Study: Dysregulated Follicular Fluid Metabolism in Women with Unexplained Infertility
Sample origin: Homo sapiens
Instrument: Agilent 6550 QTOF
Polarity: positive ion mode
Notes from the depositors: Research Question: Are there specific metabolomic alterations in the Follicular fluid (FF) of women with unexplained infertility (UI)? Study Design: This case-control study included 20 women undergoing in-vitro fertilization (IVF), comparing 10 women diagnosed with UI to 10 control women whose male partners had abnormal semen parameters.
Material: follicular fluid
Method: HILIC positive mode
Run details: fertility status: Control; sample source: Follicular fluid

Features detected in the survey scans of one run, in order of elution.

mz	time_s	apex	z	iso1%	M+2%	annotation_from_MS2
438.269	408	1.1e4	-	-	-
675.344	408	1.0e4	-	-	-
523.286	408	1.0e4	-	-	-
659.347	408	9.0e3	-	-	-
351.203	408	8.8e3	-	-	-
518.221	408	8.4e3	-	-	-
616.305	408	8.4e3	-	-	-
564.314	408	8.4e3	-	-	-
718.385	408	8.3e3	-	-	-
203.148	413	1.3e5	-	-	-
369.213	413	1.1e5	1	19	6
298.177	413	9.6e4	1	16	-
440.250	413	7.9e4	1	20	-
511.286	413	4.7e4	1	25	-
126.021	413	4.1e4	-	-	-
212.092	413	4.0e4	-	-	-
324.192	413	2.9e4	1	22	-
249.074	413	2.7e4	-	-	-
495.291	413	2.3e4	1	33	-
424.254	413	2.3e4	1	28	-
483.291	413	2.2e4	1	28	-
326.172	413	2.0e4	-	-	-
143.080	413	2.0e4	-	-	-
582.324	413	1.9e4	1	33	-
554.328	413	1.9e4	1	32	-
412.255	413	1.9e4	1	29	-
395.229	413	1.8e4	1	29	-
255.135	413	1.8e4	-	-	-
525.302	413	1.7e4	1	35	-
566.328	413	1.7e4	-	-	-
333.106	413	1.7e4	-	-	-
281.150	413	1.6e4	-	-	-
580.343	413	1.4e4	-	-	-
625.365	413	1.4e4	-	-	-
466.266	413	1.3e4	-	-	-
568.343	413	1.2e4	-	-	-
596.339	413	1.2e4	-	-	-
497.306	413	1.1e4	-	-	-
262.069	413	1.1e4	-	-	-
341.219	413	1.0e4	-	-	-
639.381	413	9.9e3	-	-	-
537.303	413	9.7e3	-	-	-
651.380	413	9.6e3	-	-	-
468.245	413	9.4e3	-	-	-
637.366	413	9.3e3	-	-	-
184.092	416	8.1e4	-	-	-
194.115	416	1.5e4	-	-	-
125.019	416	1.3e4	-	-	-
276.141	416	9.9e3	-	-	-
162.113	420	1.3e7	1	13	1	C7H16NO3+
102.090	420	9.4e4	-	-	-
103.037	420	4.7e4	-	-	-
323.214	420	1.1e4	-	-	-
160.132	423	2.2e5	-	-	-
241.152	423	3.7e4	1	15	-
132.075	428	3.6e6	1	4	-
229.153	428	6.1e5	1	11	-	C11H21N2O3+
146.116	428	3.7e5	-	-	-
144.101	428	3.5e4	1	8	-
114.064	428	3.2e4	-	-	-
357.246	428	8.2e3	-	-	-
189.158	432	8.0e4	1	11	-
146.090	432	5.9e4	-	-	-
117.089	432	5.2e4	-	-	-
260.111	432	2.6e4	-	-	-	C11H18NO6+
365.102	432	2.1e4	-	-	-
188.101	432	1.9e4	-	-	-
278.121	432	1.8e4	-	-	-
102.126	432	1.3e4	-	-	-
367.147	432	8.7e3	-	-	-
263.103	432	8.7e3	-	-	-
334.176	432	8.5e3	1	28	-
175.117	435	6.0e5	1	6	1
129.065	435	5.8e5	-	-	-
262.126	435	3.3e5	1	10	-
280.136	435	1.8e5	-	-	-	C11H22NO7+
235.059	435	1.5e5	1	9	-
124.086	435	8.7e4	1	8	-
118.060	435	7.9e4	1	6	-
118.085	435	6.0e4	1	5	-	C5H12NO2+
189.132	435	4.9e4	-	-	-
283.129	435	4.9e4	1	15	5
297.145	435	4.3e4	1	17	6
244.115	435	4.0e4	-	-	-
216.121	435	3.3e4	-	-	-
279.134	435	3.0e4	-	-	-
249.074	435	2.7e4	-	-	-
116.069	435	2.5e4	-	-	-
354.166	435	2.4e4	1	20	-
352.187	435	2.2e4	1	21	-
423.223	435	1.8e4	1	26	-
275.102	435	1.5e4	-	-	-
112.075	435	1.5e4	-	-	-
368.181	435	1.4e4	1	25	-
174.085	435	1.4e4	-	-	-
255.135	435	1.4e4	-	-	-
158.090	435	1.3e4	-	-	-
204.066	435	1.3e4	-	-	-
250.985	435	1.2e4	-	-	-
333.106	435	1.1e4	-	-	-
240.123	435	9.9e3	-	-	-
382.862	435	8.9e3	-	-	-
425.204	435	8.8e3	-	-	-
159.045	435	8.6e3	-	-	-
130.085	439	1.0e5	-	-	-
212.093	439	4.9e4	1	12	-
298.177	439	2.4e4	-	-	-
231.168	439	2.1e4	-	-	-
326.171	439	1.8e4	1	23	-
253.119	439	1.7e4	-	-	-
161.127	439	1.5e4	-	-	-
397.210	439	1.3e4	1	26	-
351.206	439	1.2e4	-	-	-
511.287	439	1.2e4	-	-	-
452.249	439	1.1e4	1	30	-
265.119	439	1.1e4	-	-	-
483.291	439	1.1e4	-	-	-
412.255	439	1.0e4	-	-	-
302.121	439	1.0e4	-	-	-
554.328	439	9.2e3	-	-	-
234.131	439	8.4e3	-	-	-
130.049	442	2.4e6	1	5	-
170.091	442	1.0e6	1	7	1
147.075	442	7.2e5	-	-	-
111.043	442	4.7e4	1	8	-
126.101	442	4.0e4	-	-	-
109.075	442	2.6e4	-	-	-
102.053	442	1.9e4	-	-	-
609.275	442	1.7e4	1	36	-
281.148	442	1.2e4	-	-	-
125.070	442	9.1e3	-	-	-
258.108	445	1.6e6	-	-	-	C8H21NO6P+
104.106	445	2.1e5	-	-	-
261.086	449	1.8e6	1	8	-
156.075	449	4.4e4	-	-	-
110.070	449	3.2e4	-	-	-
413.213	449	3.1e4	-	-	-
715.299	457	5.0e5	1	29	16
953.396	457	2.4e5	1	41	22
953.896	457	1.3e4	1	55	-
477.202	467	8.5e6	1	21	10	C16H37N4O8S2+
737.281	467	1.1e6	1	30	18
221.093	467	1.2e5	1	9	5
237.088	467	2.5e4	-	-	-
157.132	467	1.8e4	-	-	-
152.036	467	1.7e4	-	-	-
997.357	467	1.5e4	-	-	-
192.054	467	1.2e4	-	-	-
239.107	471	1.4e7	1	18	8
261.086	471	2.0e6	1	9	4
499.183	471	1.6e6	1	18	9
351.203	471	1.6e5	1	18	6
277.059	471	8.8e4	1	9	11
394.172	471	8.0e4	1	16	6
354.202	471	6.8e4	1	17	5
131.116	471	5.2e4	1	7	-
490.202	471	4.2e4	1	20	-
450.189	471	3.8e4	1	21	11
385.207	471	3.7e4	1	16	-
521.163	471	3.5e4	1	19	-
759.260	471	3.3e4	1	30	-
195.077	471	2.5e4	-	-	-
216.084	471	1.4e4	-	-	-
243.104	471	1.3e4	-	-	-
521.225	471	1.1e4	-	-	-
303.163	471	1.1e4	-	-	-
589.299	471	1.0e4	1	30	-
258.107	471	1.0e4	-	-	-
543.145	471	9.7e3	-	-	-
175.117	474	1.0e5	1	7	-
504.217	474	5.9e4	1	19	-
162.110	474	5.8e4	1	8	-
234.095	474	5.6e4	-	-	-
283.067	474	5.2e4	1	10	5
413.214	474	4.1e4	-	-	-
473.155	474	3.9e4	1	20	10
252.105	474	1.5e4	-	-	-
385.171	474	1.4e4	1	17	-
189.132	474	1.3e4	-	-	-
339.202	474	1.0e4	-	-	-
467.213	474	1.0e4	-	-	-
270.062	474	1.0e4	-	-	-
847.371	474	9.3e3	1	49	27
369.213	474	8.8e3	1	24	-
156.075	477	2.7e5	1	6	-	C6H9N3O2 [M+H]+
266.121	477	2.0e5	1	10	2
248.111	477	1.8e5	1	10	-
110.070	477	1.8e5	1	6	-
170.090	477	6.3e4	-	-	-	C7H12N3O2+
171.075	477	3.9e4	1	7	-
365.199	477	1.7e4	1	28	13
230.100	477	1.4e4	-	-	-
124.085	477	1.4e4	1	9	-
403.024	477	8.2e3	-	-	-
309.127	481	5.6e5	1	11	2
291.116	481	1.6e5	1	11	2
273.105	481	1.4e5	1	12	-
141.064	481	5.8e4	1	6	-
225.085	481	3.4e4	-	-	-
208.058	481	2.2e4	1	10	-
